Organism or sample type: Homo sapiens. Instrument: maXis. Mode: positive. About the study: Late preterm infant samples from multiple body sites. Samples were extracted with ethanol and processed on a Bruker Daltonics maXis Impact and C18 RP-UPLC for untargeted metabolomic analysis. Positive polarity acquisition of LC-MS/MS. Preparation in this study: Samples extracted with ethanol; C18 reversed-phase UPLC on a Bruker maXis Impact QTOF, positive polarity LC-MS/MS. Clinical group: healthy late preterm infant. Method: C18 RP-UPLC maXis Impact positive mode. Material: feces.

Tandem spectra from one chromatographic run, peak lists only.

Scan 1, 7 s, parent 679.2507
DOMINANT (above 25% of base peak): [337.1046 / 365.1368]
INTERMEDIATE (5-25%): [338.1088 / 366.1399]
MINOR (below 5%): [367.1461]

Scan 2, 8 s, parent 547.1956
DOMINANT (above 25% of base peak): [337.1058]
INTERMEDIATE (5-25%): [233.0787 / 338.1084]

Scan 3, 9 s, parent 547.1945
DOMINANT (above 25% of base peak): [337.1052]
INTERMEDIATE (5-25%): [233.0783 / 338.1082]

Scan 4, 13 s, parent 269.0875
DOMINANT (above 25% of base peak): [164.9915 / 192.9868 / 220.9817]
INTERMEDIATE (5-25%): [146.9812 / 156.9653 / 174.9761 / 193.9864 / 202.9718 / 221.9836 / 222.9816]

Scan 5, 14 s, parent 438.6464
DOMINANT (above 25% of base peak): [126.0553 / 138.0545 / 144.0658 / 186.0764 / 187.0456 / 204.0879 / 245.0503 / 263.0621]
INTERMEDIATE (5-25%): [168.0654 / 305.0717]

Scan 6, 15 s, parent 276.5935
DOMINANT (above 25% of base peak): [143.0196 / 145.0346 / 155.0188 / 161.0295 / 173.0302 / 185.0300 / 187.0430 / 203.0393 / 216.1228 / 245.0498]

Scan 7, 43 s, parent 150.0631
DOMINANT (above 25% of base peak): [95.0492 / 105.0350]
INTERMEDIATE (5-25%): [77.0387 / 106.0368]

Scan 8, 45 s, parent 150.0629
DOMINANT (above 25% of base peak): [95.0489 / 105.0342]
INTERMEDIATE (5-25%): [77.0386 / 106.0381]

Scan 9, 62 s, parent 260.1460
DOMINANT (above 25% of base peak): [171.0863 / 180.0907 / 217.0741]
INTERMEDIATE (5-25%): [118.0467 / 125.0950 / 127.0528 / 144.0629 / 162.0811 / 199.0647 / 235.0843]

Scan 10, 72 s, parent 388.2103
DOMINANT (above 25% of base peak): [230.1389 / 307.1653 / 355.1852]
INTERMEDIATE (5-25%): [105.0336 / 164.1060 / 212.1292 / 229.1578 / 233.0787 / 248.1511 / 373.1969]

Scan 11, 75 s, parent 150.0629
DOMINANT (above 25% of base peak): [77.0392 / 95.0481 / 105.0344]
INTERMEDIATE (5-25%): [106.0378]
MINOR (below 5%): [96.0544]

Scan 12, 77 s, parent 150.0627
DOMINANT (above 25% of base peak): [95.0484 / 105.0342]
INTERMEDIATE (5-25%): [77.0386 / 106.0381]
